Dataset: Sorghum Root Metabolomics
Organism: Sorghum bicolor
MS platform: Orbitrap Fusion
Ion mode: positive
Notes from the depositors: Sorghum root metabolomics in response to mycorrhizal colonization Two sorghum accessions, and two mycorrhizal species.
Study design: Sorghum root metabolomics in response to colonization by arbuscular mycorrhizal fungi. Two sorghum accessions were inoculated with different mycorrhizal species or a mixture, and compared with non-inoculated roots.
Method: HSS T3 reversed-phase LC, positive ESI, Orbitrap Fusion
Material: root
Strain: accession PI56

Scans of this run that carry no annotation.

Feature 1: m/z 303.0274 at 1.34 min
218.9832:100 233.0102:41 190.9883:33 232.0152:6 282.9318:5 190.0056:4 264.9177:4 136.8715:4 240.9638:4 134.9983:3

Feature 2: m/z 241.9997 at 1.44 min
190.9887:100 218.9836:90 162.9937:28 153.0094:12 134.9988:11

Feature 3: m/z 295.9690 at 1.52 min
221.9418:100 193.9469:97 249.9368:45 203.9313:42 175.9363:33 231.9263:31 165.9519:18 147.9413:5

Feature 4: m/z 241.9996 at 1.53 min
190.9884:100 218.9834:91 162.9934:28 153.0090:12 134.9985:11

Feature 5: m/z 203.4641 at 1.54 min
100.0239:100 164.9912:39 118.0345:28 136.9961:24 192.9863:23 82.0134:18 155.0066:14 101.0249:11 197.9915:8 179.9808:7 146.9812:4 165.9918:4 119.0361:4 193.9461:4

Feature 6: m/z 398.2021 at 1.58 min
398.2023:100 173.5181:18 173.4987:16 146.6295:4 97.1879:4 121.6705:3 121.3718:3 106.4791:3 151.0366:3

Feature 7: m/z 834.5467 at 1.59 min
212.8419:100 214.8395:33 514.6769:21 530.6502:20 196.8679:10 498.7032:10 512.6827:9 122.9243:7 356.7728:6 370.7513:5 508.8140:5 496.7012:5 187.8501:5 142.0687:5

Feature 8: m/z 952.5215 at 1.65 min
208.9725:100 210.9709:15 400.9652:12 378.9822:11 192.9987:9 363.0077:9 416.9377:6 344.9993:5 296.8040:5 209.9744:5 246.9295:5 292.9339:5 122.9237:4 364.7945:4

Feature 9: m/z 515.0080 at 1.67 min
208.9725:100 344.9984:65 192.9986:49 346.9972:10 191.9458:5 210.9709:5 212.8515:4 326.9875:4

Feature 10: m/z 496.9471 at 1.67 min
344.9985:100 208.9722:29 329.0247:28 192.9975:24 326.9843:6 260.9805:5 114.9213:5 117.8485:5

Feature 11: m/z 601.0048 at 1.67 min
208.9725:100 192.9986:100 210.9708:25 346.9979:14 344.9992:14 177.0247:5 194.9970:4 347.0369:4

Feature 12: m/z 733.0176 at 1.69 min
208.9724:100 222.9881:33 192.9985:5 344.9978:3

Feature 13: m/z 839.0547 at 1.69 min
208.9723:100 192.9982:36 344.9985:25 329.0244:14 192.9789:5 391.6676:4 563.1696:4 284.7494:4 608.8633:4 199.2534:4 191.9476:3 367.2738:3 363.0042:3

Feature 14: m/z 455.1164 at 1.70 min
112.8952:100 455.1162:19

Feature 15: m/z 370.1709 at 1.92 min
86.0960:100 132.1015:58 173.5070:43 351.6306:5 109.6120:5 167.3354:4

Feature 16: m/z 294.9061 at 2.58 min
294.9061:100 173.5021:11 173.5167:10 192.4374:6 80.3355:6 214.4917:5

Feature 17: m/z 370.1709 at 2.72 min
86.0960:100 132.1014:70 173.5100:24 110.0705:3

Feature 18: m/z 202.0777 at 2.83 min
86.0960:100 173.5098:14

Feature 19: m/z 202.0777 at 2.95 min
157.0759:100 130.0648:89 173.5091:13 185.0709:5

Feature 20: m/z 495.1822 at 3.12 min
133.0603:100 87.0550:14 232.8969:5

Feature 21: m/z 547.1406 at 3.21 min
299.0876:100 282.0608:25 196.0607:9 87.0549:6 194.0442:5 155.0480:4

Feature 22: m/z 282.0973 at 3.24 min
150.0771:100 178.0493:9 173.0589:9 149.0587:8 147.0436:7 177.0544:7 205.0486:7 201.0535:6 107.0489:5

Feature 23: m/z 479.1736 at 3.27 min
479.1737:100 173.5173:18 173.4988:14 347.1308:11 298.2745:5

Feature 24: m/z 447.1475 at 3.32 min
447.1475:100 315.1048:10 200.9853:3 207.8221:3

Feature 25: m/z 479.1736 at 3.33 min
479.1737:100 347.1314:16 252.0455:5 137.0160:5

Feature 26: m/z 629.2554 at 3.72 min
188.0706:100 205.0972:10 146.0598:6

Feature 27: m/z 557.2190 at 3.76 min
133.0603:100 87.0549:15 116.0335:5 131.0700:3

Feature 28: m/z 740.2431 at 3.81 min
195.0648:100 153.0540:28 122.0266:12 234.1531:5 121.8554:3

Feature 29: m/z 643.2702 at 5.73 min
188.0706:100 205.0975:10 146.0601:7 350.8677:3

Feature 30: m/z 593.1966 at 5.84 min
188.0705:100 269.0814:29 146.0599:13 205.0972:6 118.0648:4
